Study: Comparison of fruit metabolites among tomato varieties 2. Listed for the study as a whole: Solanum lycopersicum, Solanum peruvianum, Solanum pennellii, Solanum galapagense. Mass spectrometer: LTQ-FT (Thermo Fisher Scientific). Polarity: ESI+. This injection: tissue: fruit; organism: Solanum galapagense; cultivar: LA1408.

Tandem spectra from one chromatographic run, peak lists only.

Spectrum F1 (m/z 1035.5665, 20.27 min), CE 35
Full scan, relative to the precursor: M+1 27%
- 1018.5121 = 3
- 1017.4836 = 100
- 903.5267 = 13
- 902.4890 = 1
- 885.4689 = 1
- 873.6003 = 2
- 417.4227 = 1
- 416.4395 = 2
- 399.4309 = 2
- 398.4326 = 1
- 381.3665 = 1

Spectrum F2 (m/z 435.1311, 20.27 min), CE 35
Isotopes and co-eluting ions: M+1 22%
- 417.1483 = 100
- 399.1477 = 22
- 381.0865 = 17
- 368.9542 = 13
- 339.1567 = 10
- 315.0534 = 20
- 297.1957 = 5
- 273.2333 = 2
- 255.2116 = 1
- 195.0829 = 1

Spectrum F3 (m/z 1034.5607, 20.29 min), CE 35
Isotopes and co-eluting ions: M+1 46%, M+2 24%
- 1017.4670 = 2
- 1016.4568 = 100
- 902.4819 = 13
- 884.4882 = 2
- 872.4264 = 3
- 854.4672 = 1
- 740.4463 = 2
- 578.4539 = 2
- 560.4952 = 1
- 416.3967 = 4
- 398.4519 = 4
- 380.4419 = 2

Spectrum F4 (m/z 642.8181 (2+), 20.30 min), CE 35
- 1106.0835 = 7
- 736.2110 = 6
- 720.3918 = 7
- 625.1998 = 100
- 624.2151 = 51
- 622.0511 = 9
- 615.1785 = 14
- 614.1649 = 62
- 611.2848 = 8
- 610.2186 = 7
- 609.0046 = 8
- 598.2553 = 9
- 588.3301 = 16
- 561.7630 = 9
- 534.7489 = 14
- 495.0718 = 10
- 480.1295 = 8
- 478.2494 = 15
- 450.4589 = 8
- 448.3728 = 7
- 436.0590 = 7
- 431.3730 = 21
- 430.3675 = 66
- 429.2525 = 28
- 361.9335 = 8
- 308.2402 = 19
- 261.3569 = 7
- 195.1038 = 8

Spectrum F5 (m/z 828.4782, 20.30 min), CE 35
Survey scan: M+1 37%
- 810.3964 = 2
- 754.4012 = 100
- 666.3934 = 2
- 648.3159 = 4
- 592.4887 = 6
- 574.4117 = 8
- 545.2756 = 2

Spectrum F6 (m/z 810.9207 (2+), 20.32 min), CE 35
- 1222.5408 = 6
- 1221.5513 = 11
- 1166.5317 = 6
- 1165.5741 = 18
- 1164.5522 = 32
- 1066.5186 = 7
- 1065.4354 = 14
- 995.4828 = 4
- 994.3831 = 7
- 801.5840 = 4
- 794.0739 = 5
- 793.0796 = 12
- 788.8331 = 6
- 788.0156 = 28
- 736.9760 = 94
- 736.2714 = 100
- 728.4905 = 6
- 727.6465 = 11
- 723.4694 = 3
- 722.5790 = 27
- 680.4499 = 51
- 679.8356 = 57
- 666.9926 = 3
- 666.0115 = 23
- 609.4011 = 3
- 456.2098 = 5
- 439.1580 = 4
- 308.2421 = 5

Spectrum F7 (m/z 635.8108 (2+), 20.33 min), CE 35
- 618.3456 = 11
- 617.2940 = 19
- 603.3137 = 5
- 601.2196 = 6
- 600.1813 = 3
- 576.4391 = 43
- 575.4128 = 100
- 574.4669 = 11
- 546.1769 = 7
- 536.3517 = 4
- 484.2739 = 24
- 474.2830 = 9
- 473.2301 = 6
- 467.5951 = 4
- 465.3754 = 3
- 464.1883 = 14
- 460.1511 = 8
- 455.4357 = 3
- 438.1619 = 7
- 424.3011 = 3
- 423.2674 = 5
- 415.0988 = 4
- 397.1654 = 9
- 395.2070 = 5
- 368.8203 = 4
- 354.3022 = 4
- 259.1726 = 10
- 221.2028 = 7

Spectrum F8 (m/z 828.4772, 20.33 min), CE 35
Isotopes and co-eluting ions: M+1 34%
- 810.5367 = 2
- 768.5131 = 2
- 754.3790 = 100
- 666.3565 = 3
- 648.3472 = 4
- 592.5190 = 7
- 574.3501 = 8
- 545.2892 = 2

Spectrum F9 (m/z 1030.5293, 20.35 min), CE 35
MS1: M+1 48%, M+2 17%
- 1013.4863 = 8
- 1012.4822 = 27
- 941.5674 = 1
- 940.3441 = 3
- 899.5793 = 19
- 898.5001 = 100
- 880.4626 = 2
- 869.5112 = 14
- 868.4865 = 50
- 850.5170 = 2
- 737.5593 = 2
- 736.4542 = 5
- 702.6205 = 1
- 575.4614 = 6
- 574.3723 = 25
- 556.5768 = 3
- 413.4289 = 2
- 412.3689 = 18
- 395.3473 = 2
- 394.3898 = 14

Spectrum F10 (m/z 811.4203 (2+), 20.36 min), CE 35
- 1223.6411 = 2
- 1222.4758 = 6
- 1221.4338 = 1
- 1166.4381 = 4
- 1165.4513 = 16
- 1164.4180 = 6
- 1067.4641 = 3
- 1066.5898 = 5
- 1065.6780 = 3
- 995.4625 = 2
- 994.4300 = 2
- 802.0716 = 6
- 794.9421 = 1
- 794.0656 = 5
- 793.3091 = 4
- 789.5793 = 1
- 788.4719 = 18
- 737.8770 = 5
- 736.9312 = 100
- 728.6109 = 3
- 727.7213 = 2
- 722.9606 = 10
- 682.4457 = 2
- 681.4017 = 2
- 680.3390 = 49
- 667.0276 = 4
- 666.2208 = 9
- 308.2467 = 2

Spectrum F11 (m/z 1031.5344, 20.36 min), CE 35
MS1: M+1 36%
- 1014.4814 = 12
- 1013.5012 = 30
- 942.4733 = 1
- 941.5746 = 5
- 900.5632 = 30
- 899.4901 = 100
- 898.6516 = 21
- 881.5515 = 1
- 870.5895 = 19
- 869.4469 = 43
- 868.4198 = 9
- 851.5177 = 1
- 738.4730 = 2
- 737.4453 = 8
- 736.5676 = 3
- 719.5129 = 2
- 576.3978 = 7
- 575.4448 = 27
- 574.3732 = 12
- 556.8054 = 1
- 414.4567 = 2
- 413.3448 = 15
- 412.4751 = 10
- 411.7838 = 1
- 396.3360 = 2
- 395.3819 = 9
- 394.3913 = 10
- 377.3978 = 1

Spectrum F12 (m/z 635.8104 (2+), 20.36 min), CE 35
- 618.4618 = 21
- 617.3231 = 15
- 601.3970 = 16
- 576.4833 = 95
- 575.4819 = 100
- 574.8116 = 53
- 558.4101 = 12
- 547.3961 = 10
- 546.2462 = 16
- 488.0905 = 12
- 484.3615 = 81
- 474.3068 = 12
- 467.2632 = 13
- 464.1426 = 16
- 438.3724 = 36
- 436.3822 = 15
- 424.3232 = 19
- 422.2403 = 12
- 415.0824 = 15
- 395.1962 = 21
- 364.2605 = 14
- 354.1293 = 11
- 351.1086 = 10
- 340.2665 = 12
- 323.1216 = 10
- 306.1324 = 16
- 259.1669 = 26
- 221.0961 = 14

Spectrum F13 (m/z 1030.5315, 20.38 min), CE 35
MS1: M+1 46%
- 1013.4265 = 5
- 1012.4056 = 23
- 940.4716 = 2
- 899.5869 = 21
- 898.5150 = 100
- 880.5371 = 1
- 869.5835 = 9
- 868.4115 = 44
- 736.4366 = 8
- 575.4536 = 5
- 574.4219 = 27
- 556.4698 = 2
- 413.4180 = 3
- 412.3699 = 16
- 395.4444 = 2
- 394.3612 = 17
- 376.3354 = 1

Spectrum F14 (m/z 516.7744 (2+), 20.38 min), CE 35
- 687.4287 = 10
- 499.3725 = 81
- 498.3645 = 54
- 486.2227 = 26
- 482.2591 = 12
- 473.1238 = 20
- 470.3699 = 11
- 469.3322 = 36
- 457.1405 = 11
- 456.2557 = 10
- 451.5942 = 23
- 448.2153 = 12
- 427.1003 = 10
- 426.1486 = 12
- 388.0177 = 11
- 386.1596 = 19
- 384.9750 = 10
- 369.1765 = 21
- 368.1569 = 100
- 367.1752 = 29
- 356.2108 = 18
- 354.3376 = 28
- 353.1591 = 13
- 337.2718 = 12
- 336.0677 = 13
- 335.1403 = 20
- 316.1318 = 14
- 157.1593 = 17

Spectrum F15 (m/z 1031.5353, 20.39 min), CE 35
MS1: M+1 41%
- 1014.5698 = 15
- 1013.5011 = 38
- 942.5327 = 1
- 941.4055 = 3
- 911.3378 = 1
- 900.5662 = 45
- 899.4877 = 100
- 898.6411 = 23
- 882.4969 = 1
- 881.4086 = 2
- 870.5575 = 19
- 869.5123 = 45
- 868.6433 = 11
- 851.4478 = 1
- 738.6013 = 4
- 737.5554 = 6
- 736.5095 = 3
- 703.5275 = 1
- 576.4845 = 7
- 575.4031 = 27
- 574.3241 = 13
- 557.4689 = 3
- 414.4090 = 5
- 413.3452 = 13
- 412.3849 = 13
- 396.3499 = 2
- 395.3794 = 7
- 394.4250 = 9

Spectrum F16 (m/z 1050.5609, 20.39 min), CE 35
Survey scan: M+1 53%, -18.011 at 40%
- 1033.5083 = 2
- 1032.4807 = 100
- 1014.3297 = 3
- 1005.1167 = 1
- 918.5173 = 10
- 900.6165 = 1
- 888.5150 = 2
- 870.1924 = 2
- 756.4465 = 3
- 738.7009 = 2
- 594.5219 = 5
- 576.3513 = 3
- 575.3951 = 2
- 432.4389 = 7
- 414.3805 = 8
- 412.4431 = 2
- 396.3917 = 3

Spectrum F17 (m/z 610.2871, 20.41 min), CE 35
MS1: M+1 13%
- 593.3629 = 3
- 592.4111 = 16
- 581.2000 = 3
- 578.2449 = 37
- 577.3125 = 2
- 561.1957 = 2
- 449.2116 = 100
- 448.1992 = 51
- 437.2474 = 13
- 436.1835 = 7
- 435.1536 = 3
- 405.2628 = 2
- 398.2347 = 98
- 397.2761 = 54
- 381.2889 = 3
- 369.2687 = 10
- 368.2534 = 5
- 367.4365 = 3
- 366.2405 = 14
- 365.2678 = 6
- 337.2821 = 3
- 336.2351 = 2
- 237.2366 = 3
- 236.2156 = 6
- 224.2571 = 2
- 196.1086 = 7
- 195.0892 = 16
- 175.1845 = 2

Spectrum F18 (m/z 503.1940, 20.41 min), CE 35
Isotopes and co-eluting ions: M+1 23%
- 485.0233 = 11
- 472.8584 = 1
- 467.2920 = 1
- 449.2115 = 1
- 443.1754 = 1
- 442.2335 = 1
- 341.1881 = 21
- 323.1634 = 100
- 311.1761 = 44
- 309.2490 = 1
- 295.1653 = 1
- 291.2064 = 11
- 279.2394 = 2
- 217.1430 = 3
- 199.0964 = 2
- 187.2125 = 3
- 179.1642 = 3
- 175.0991 = 9
- 147.1120 = 2

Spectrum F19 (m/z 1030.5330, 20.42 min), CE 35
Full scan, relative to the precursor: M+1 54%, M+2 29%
- 1013.5508 = 9
- 1012.4136 = 23
- 940.6736 = 2
- 899.4594 = 26
- 898.4482 = 100
- 880.5480 = 3
- 869.5032 = 10
- 868.4718 = 49
- 850.5377 = 2
- 737.5592 = 2
- 736.5021 = 8
- 706.3239 = 1
- 575.4562 = 5
- 574.3872 = 29
- 557.6831 = 1
- 556.6134 = 2
- 412.3824 = 17
- 395.3439 = 2
- 394.2995 = 13

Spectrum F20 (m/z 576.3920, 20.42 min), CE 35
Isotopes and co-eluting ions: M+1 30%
- 559.4156 = 6
- 558.3824 = 100
- 433.2842 = 1
- 414.4135 = 2
- 396.3903 = 2
- 378.3960 = 1
- 271.2031 = 2
- 253.2590 = 8

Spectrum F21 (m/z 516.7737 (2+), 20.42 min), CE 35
- 499.2170 = 76
- 498.1898 = 78
- 486.0092 = 20
- 481.2438 = 9
- 473.3012 = 11
- 472.2487 = 8
- 470.3697 = 10
- 469.2762 = 29
- 457.2654 = 14
- 456.2230 = 26
- 452.3511 = 15
- 435.6298 = 13
- 429.2722 = 16
- 427.2176 = 15
- 386.1032 = 14
- 385.0652 = 16
- 383.3781 = 12
- 368.9531 = 18
- 368.1085 = 100
- 367.0370 = 27
- 363.6379 = 8
- 361.3728 = 9
- 356.3677 = 11
- 355.0969 = 15
- 354.1926 = 25
- 344.5004 = 15
- 336.2405 = 36
- 201.1368 = 17

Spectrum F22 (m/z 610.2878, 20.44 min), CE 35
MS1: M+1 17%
- 593.3010 = 3
- 592.2824 = 12
- 578.3874 = 35
- 577.5121 = 7
- 449.2061 = 100
- 448.2181 = 53
- 437.1921 = 12
- 436.1392 = 8
- 435.2729 = 4
- 434.2090 = 2
- 405.2052 = 2
- 398.2275 = 96
- 397.2471 = 49
- 381.2137 = 2
- 369.2764 = 10
- 368.1657 = 6
- 366.3282 = 14
- 365.2717 = 8
- 349.2820 = 3
- 348.4281 = 2
- 337.2504 = 3
- 237.2887 = 4
- 236.2123 = 9
- 224.2523 = 3
- 196.1375 = 6
- 195.1945 = 16
- 192.0714 = 2
- 174.1534 = 3

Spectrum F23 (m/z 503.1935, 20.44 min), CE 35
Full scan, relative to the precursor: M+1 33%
- 490.1120 = 2
- 486.2488 = 3
- 485.0567 = 11
- 473.1247 = 2
- 467.0554 = 2
- 459.3034 = 1
- 457.1147 = 2
- 443.3995 = 1
- 442.6548 = 4
- 437.9189 = 1
- 421.8004 = 2
- 370.2031 = 1
- 341.2260 = 18
- 339.2045 = 1
- 323.1071 = 100
- 311.1489 = 45
- 291.2875 = 9
- 279.0992 = 1
- 254.0950 = 2
- 251.1331 = 2
- 240.1416 = 1
- 238.8932 = 1
- 217.1569 = 2
- 195.1814 = 1
- 187.1289 = 4
- 178.9977 = 5
- 175.1154 = 8
- 161.2012 = 9

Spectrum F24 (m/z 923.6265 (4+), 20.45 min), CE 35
- 1206.5651 = 13
- 1173.9094 = 24
- 1173.1332 = 95
- 1167.8206 = 24
- 1167.1331 = 31
- 1161.4026 = 16
- 1086.5969 = 15
- 1067.6367 = 14
- 907.9189 = 13
- 904.9844 = 95
- 903.9492 = 9
- 900.6503 = 100
- 897.9813 = 34
- 896.1997 = 41
- 895.1430 = 9
- 893.6397 = 40
- 891.8271 = 22
- 891.0374 = 14
- 889.0522 = 20
- 887.0887 = 9
- 880.6506 = 12
- 880.0032 = 28
- 876.3099 = 10
- 875.6174 = 21
- 873.5276 = 14
- 871.3778 = 15
- 868.9570 = 17
- 864.3614 = 9

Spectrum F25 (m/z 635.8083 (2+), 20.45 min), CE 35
- 618.3829 = 10
- 617.2723 = 5
- 576.3865 = 100
- 575.5404 = 23
- 574.5639 = 3
- 558.5057 = 1
- 547.2584 = 10
- 546.2310 = 3
- 484.2404 = 4
- 438.2300 = 1
- 435.2718 = 4
- 430.3138 = 4
- 412.4014 = 2
- 397.2966 = 1
- 255.2493 = 2
- 221.1229 = 1

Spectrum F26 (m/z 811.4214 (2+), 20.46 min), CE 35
- 1359.6663 = 2
- 1223.5996 = 2
- 1222.5432 = 6
- 1221.6677 = 4
- 1166.4923 = 5
- 1165.5212 = 16
- 1164.5742 = 8
- 1066.4688 = 7
- 1065.5736 = 6
- 995.4169 = 5
- 801.8898 = 4
- 794.1088 = 8
- 793.2977 = 6
- 788.8919 = 5
- 788.2917 = 17
- 780.3647 = 2
- 737.4719 = 36
- 736.7758 = 100
- 728.1025 = 6
- 723.5165 = 5
- 722.7999 = 10
- 681.4688 = 2
- 680.4867 = 53
- 679.7587 = 11
- 671.6039 = 2
- 667.0032 = 3
- 666.2484 = 13
- 308.2024 = 3

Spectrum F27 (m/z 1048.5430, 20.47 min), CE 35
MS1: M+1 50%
- 1031.6141 = 8
- 1030.4012 = 100
- 919.6471 = 1
- 916.4578 = 6
- 898.4655 = 8
- 886.5081 = 4
- 868.1639 = 2
- 736.2937 = 4
- 592.5024 = 15
- 574.9747 = 2
- 574.3643 = 51
- 544.4819 = 1
- 435.1519 = 5
- 433.2166 = 2
- 430.3981 = 27
- 412.4184 = 99
- 410.4771 = 2
- 399.4500 = 2
- 394.3817 = 33
- 327.3213 = 2
- 305.2002 = 2
- 293.3163 = 1

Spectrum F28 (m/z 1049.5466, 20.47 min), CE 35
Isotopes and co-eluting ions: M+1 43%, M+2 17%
- 1032.4839 = 5
- 1031.4989 = 100
- 1002.6414 = 2
- 917.5172 = 9
- 899.4850 = 13
- 898.4147 = 3
- 887.3824 = 4
- 886.6066 = 4
- 869.2272 = 2
- 737.6819 = 3
- 707.3079 = 2
- 593.5023 = 14
- 592.4414 = 13
- 575.3867 = 69
- 574.3423 = 33
- 557.3928 = 3
- 545.4420 = 3
- 436.4093 = 4
- 435.0053 = 4
- 431.2581 = 27
- 430.3017 = 23
- 413.4276 = 98
- 412.2888 = 87
- 399.3231 = 2
- 395.4077 = 33
- 394.3929 = 22
- 346.2265 = 2
- 339.2724 = 2

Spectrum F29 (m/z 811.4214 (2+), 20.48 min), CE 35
- 1359.6171 = 2
- 1222.5394 = 8
- 1221.5427 = 3
- 1166.5635 = 5
- 1165.5057 = 15
- 1164.5680 = 7
- 1067.4407 = 2
- 1066.4745 = 6
- 1065.4116 = 4
- 995.3813 = 4
- 994.3012 = 2
- 802.4469 = 2
- 801.8213 = 2
- 794.4238 = 3
- 793.5891 = 10
- 788.9551 = 7
- 788.3495 = 16
- 737.5336 = 24
- 736.8259 = 100
- 728.4654 = 3
- 727.7541 = 2
- 723.5388 = 3
- 722.8906 = 13
- 681.5527 = 3
- 680.3852 = 62
- 666.4588 = 12
- 665.7413 = 3
- 308.1742 = 3

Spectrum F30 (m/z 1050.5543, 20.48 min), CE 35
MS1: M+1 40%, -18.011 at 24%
- 1033.6976 = 1
- 1032.4216 = 100
- 1014.5503 = 2
- 918.5593 = 9
- 900.4625 = 3
- 888.4802 = 3
- 870.5028 = 1
- 756.4973 = 3
- 738.3660 = 1
- 594.4869 = 7
- 576.3774 = 8
- 575.3452 = 3
- 574.4437 = 2
- 558.2053 = 1
- 432.3506 = 6
- 430.3718 = 1
- 414.4135 = 11
- 413.4302 = 5
- 412.3553 = 5
- 396.3741 = 3
- 395.3997 = 2

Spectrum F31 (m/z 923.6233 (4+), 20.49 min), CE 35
- 1206.6443 = 13
- 1205.9200 = 10
- 1199.9688 = 8
- 1173.2241 = 100
- 1172.6167 = 28
- 1167.8046 = 7
- 1167.1055 = 37
- 1086.5834 = 12
- 1080.3252 = 12
- 1067.3717 = 14
- 905.8675 = 12
- 904.8965 = 90
- 900.9058 = 30
- 900.1832 = 48
- 897.9193 = 39
- 896.1215 = 57
- 894.9599 = 10
- 894.0645 = 9
- 893.3243 = 20
- 891.6379 = 25
- 886.3075 = 8
- 882.0985 = 7
- 880.0231 = 26
- 875.7385 = 34
- 873.1839 = 14
- 871.3351 = 15
- 868.8409 = 15
- 866.9003 = 8

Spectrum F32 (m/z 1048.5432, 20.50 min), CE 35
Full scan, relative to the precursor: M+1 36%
- 1031.6143 = 21
- 1030.4542 = 100
- 1001.4325 = 3
- 944.4885 = 2
- 916.5302 = 19
- 898.3597 = 2
- 886.3534 = 2
- 870.6559 = 1
- 754.1196 = 3
- 736.2410 = 4
- 706.6714 = 3
- 592.3241 = 10
- 574.5504 = 44
- 556.2837 = 1
- 538.8287 = 1
- 435.2014 = 5
- 430.3461 = 23
- 417.1150 = 1
- 412.3061 = 69
- 394.4639 = 36
- 354.3015 = 1
- 345.1418 = 1

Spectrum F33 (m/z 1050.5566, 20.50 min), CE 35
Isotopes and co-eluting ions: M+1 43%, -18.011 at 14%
- 1033.1697 = 1
- 1032.4902 = 100
- 918.5494 = 5
- 900.5336 = 3
- 888.3964 = 2
- 870.5267 = 1
- 756.5073 = 1
- 594.4199 = 3
- 576.4280 = 7
- 575.5855 = 2
- 432.4739 = 5
- 414.3050 = 8
- 413.4085 = 3
- 396.4379 = 2

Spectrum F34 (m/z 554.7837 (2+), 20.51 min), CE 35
- 748.2632 = 21
- 733.8808 = 27
- 712.5046 = 40
- 691.5507 = 25
- 690.7125 = 35
- 682.3076 = 42
- 676.9916 = 39
- 634.4238 = 33
- 632.4334 = 39
- 623.8513 = 57
- 576.2124 = 42
- 548.3268 = 33
- 543.1018 = 20
- 542.4042 = 37
- 540.1350 = 24
- 538.3351 = 47
- 537.3745 = 43
- 536.4207 = 100
- 534.3447 = 44
- 520.2711 = 28
- 510.4263 = 21
- 502.8224 = 29
- 498.7640 = 32
- 481.7219 = 25
- 474.1804 = 42
- 451.6782 = 27
- 407.3201 = 22
- 326.4103 = 30

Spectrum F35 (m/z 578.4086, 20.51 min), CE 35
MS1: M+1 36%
- 561.4637 = 4
- 560.4119 = 100
- 534.3412 = 1
- 435.2005 = 1
- 398.3913 = 1
- 273.3251 = 2
- 255.2218 = 13

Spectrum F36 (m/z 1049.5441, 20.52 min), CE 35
- 1032.5957 = 16
- 1031.4314 = 100
- 1030.1035 = 3
- 1002.4592 = 1
- 917.5616 = 7
- 916.7438 = 4
- 899.1375 = 4
- 887.7706 = 3
- 886.8739 = 3
- 869.5343 = 1
- 866.3918 = 2
- 754.5068 = 3
- 737.4366 = 4
- 593.4587 = 2
- 592.3237 = 7
- 575.5459 = 16
- 574.4830 = 12
- 557.1707 = 2
- 435.0706 = 3
- 433.4933 = 2
- 431.4537 = 7
- 430.3204 = 11
- 413.4243 = 36
- 412.4004 = 33
- 411.3933 = 3
- 410.2994 = 1
- 401.3813 = 1
- 394.4764 = 20

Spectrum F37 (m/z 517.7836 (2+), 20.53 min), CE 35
- 782.2242 = 26
- 739.4341 = 21
- 503.3116 = 14
- 500.4764 = 19
- 499.4484 = 100
- 481.9330 = 53
- 480.1810 = 42
- 474.2414 = 27
- 471.5185 = 21
- 455.2570 = 15
- 429.3285 = 14
- 427.1645 = 21
- 425.4836 = 27
- 386.1087 = 16
- 385.2917 = 21
- 373.9650 = 21
- 304.2634 = 19
- 293.1061 = 49
- 275.4805 = 23
- 260.2697 = 24
- 255.2692 = 12
- 253.3181 = 17
- 236.0238 = 27
- 231.2997 = 12
- 222.1782 = 47
- 179.2661 = 12
- 174.9977 = 14
- 173.2305 = 37

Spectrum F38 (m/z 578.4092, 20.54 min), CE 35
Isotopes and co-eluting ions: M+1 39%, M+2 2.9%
- 561.4959 = 5
- 560.4366 = 100
- 273.3195 = 2
- 255.2227 = 14

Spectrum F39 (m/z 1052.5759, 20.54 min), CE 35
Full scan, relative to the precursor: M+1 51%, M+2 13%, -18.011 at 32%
- 1034.6025 = 100
- 1033.8494 = 4
- 1032.3799 = 1
- 1016.6550 = 1
- 920.4962 = 1
- 902.6603 = 1
- 595.3226 = 2
- 578.5377 = 1
- 416.4097 = 4
- 415.4149 = 2
- 414.3757 = 1

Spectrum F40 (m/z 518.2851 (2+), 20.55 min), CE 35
- 914.4829 = 7
- 911.9756 = 49
- 536.8740 = 48
- 503.5458 = 37
- 500.9948 = 25
- 500.3735 = 100
- 499.4495 = 8
- 491.0222 = 78
- 488.0126 = 45
- 486.5014 = 15
- 446.3026 = 35
- 440.3456 = 59
- 428.9459 = 23
- 425.9472 = 52
- 417.1003 = 12
- 374.9550 = 11
- 357.9539 = 10
- 356.4349 = 92
- 352.0709 = 33
- 299.9713 = 26
- 293.7063 = 12
- 279.4897 = 37
- 231.0119 = 23
- 208.2258 = 45
- 172.1615 = 16

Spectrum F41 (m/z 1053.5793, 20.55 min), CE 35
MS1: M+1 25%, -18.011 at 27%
- 1036.4827 = 6
- 1035.4899 = 100
- 1034.5305 = 79
- 579.4442 = 3
- 578.4539 = 3
- 417.4651 = 1
- 416.4354 = 4
- 415.4111 = 1

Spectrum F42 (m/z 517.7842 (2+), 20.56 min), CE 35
- 547.6046 = 26
- 503.6677 = 36
- 497.4525 = 100
- 488.2410 = 39
- 487.1783 = 31
- 481.1411 = 15
- 458.2793 = 83
- 455.6943 = 32
- 448.1885 = 30
- 444.1482 = 23
- 427.4297 = 15
- 418.3450 = 35
- 402.3074 = 23
- 388.2762 = 96
- 381.4808 = 9
- 356.2265 = 64
- 355.1932 = 64
- 345.2444 = 20
- 337.0894 = 23
- 293.3116 = 13
- 277.3521 = 12
- 264.4455 = 18
- 243.1286 = 27
- 239.1324 = 9

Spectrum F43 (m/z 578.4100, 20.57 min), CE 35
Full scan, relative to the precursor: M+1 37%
- 561.4348 = 4
- 560.4103 = 100
- 398.3879 = 1
- 273.1948 = 2
- 255.1973 = 14

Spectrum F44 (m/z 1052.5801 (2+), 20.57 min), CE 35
- 1034.4700 = 100
- 920.5656 = 1
- 902.5872 = 2
- 596.5660 = 1
- 595.4861 = 1
- 578.5353 = 2
- 416.3037 = 3

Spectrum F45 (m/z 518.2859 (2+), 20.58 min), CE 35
- 536.8256 = 37
- 499.8395 = 88
- 486.3244 = 22
- 387.0309 = 23
- 377.1290 = 31
- 370.8046 = 68
- 357.3356 = 36
- 356.3914 = 97
- 338.1467 = 100
- 321.6203 = 30
- 294.1534 = 81
- 293.2685 = 79
- 268.2209 = 41

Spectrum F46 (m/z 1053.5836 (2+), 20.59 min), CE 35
- 1036.5424 = 8
- 1035.5255 = 100
- 1034.5530 = 59
- 1033.9474 = 3
- 903.5878 = 1
- 578.5440 = 2
- 417.4359 = 2
- 416.4326 = 3

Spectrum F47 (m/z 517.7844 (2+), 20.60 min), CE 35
- 652.3922 = 100
- 503.4090 = 14
- 499.1539 = 14
- 490.4376 = 31
- 489.3066 = 35
- 481.2963 = 24
- 470.1264 = 37
- 462.7064 = 14
- 456.9977 = 72
- 423.7427 = 12
- 416.2551 = 27
- 414.9030 = 14
- 398.1072 = 28
- 380.0960 = 11
- 357.4968 = 23
- 356.3367 = 80
- 353.4641 = 28
- 342.8751 = 20
- 338.1852 = 82
- 335.1318 = 12
- 325.5933 = 60
- 307.1596 = 14
- 287.3785 = 15
- 279.6205 = 14
- 273.2612 = 15
- 271.0958 = 27
- 267.9807 = 12
- 199.0356 = 12

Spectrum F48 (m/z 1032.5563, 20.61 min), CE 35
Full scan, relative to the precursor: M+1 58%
- 1015.5264 = 15
- 1014.4966 = 45
- 943.5907 = 1
- 942.5101 = 2
- 901.4945 = 37
- 900.4696 = 100
- 883.5015 = 3
- 882.5247 = 2
- 871.5861 = 20
- 870.4954 = 58
- 852.5515 = 2
- 739.6042 = 2
- 738.4343 = 8
- 704.5856 = 1
- 577.4886 = 5
- 576.4707 = 33
- 558.4896 = 2
- 414.3618 = 17
- 397.4490 = 3
- 378.9205 = 1

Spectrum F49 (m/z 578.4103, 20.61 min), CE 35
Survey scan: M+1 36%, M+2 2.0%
- 561.5031 = 5
- 560.4224 = 100
- 273.2760 = 2
- 255.2160 = 12

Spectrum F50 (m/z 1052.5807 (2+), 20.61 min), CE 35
- 1332.3821 = 2
- 1263.2629 = 2
- 1181.2395 = 3
- 1035.1035 = 3
- 1034.4618 = 100
- 920.4554 = 7
- 919.3892 = 1
- 902.7220 = 1
- 756.3845 = 1
- 727.3662 = 1
- 596.4210 = 2
- 513.5702 = 2
- 435.9393 = 2
- 433.2590 = 1
- 415.3916 = 3
- 398.8483 = 1

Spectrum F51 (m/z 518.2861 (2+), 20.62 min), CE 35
- 690.9119 = 3
- 588.4334 = 4
- 500.5881 = 15
- 499.2661 = 20
- 474.8075 = 9
- 461.0336 = 10
- 458.1490 = 17
- 452.3234 = 4
- 446.5439 = 3
- 393.5713 = 17
- 388.4237 = 2
- 387.1301 = 3
- 367.3597 = 6
- 357.4257 = 12
- 337.2800 = 4
- 310.4507 = 3
- 294.1454 = 20
- 293.2772 = 100
- 289.8554 = 10
- 288.2350 = 8
- 285.3327 = 4
- 280.4961 = 3
- 279.3419 = 78
- 225.6345 = 4
- 222.3825 = 10
- 208.3723 = 14
- 207.7352 = 5
- 148.1621 = 3
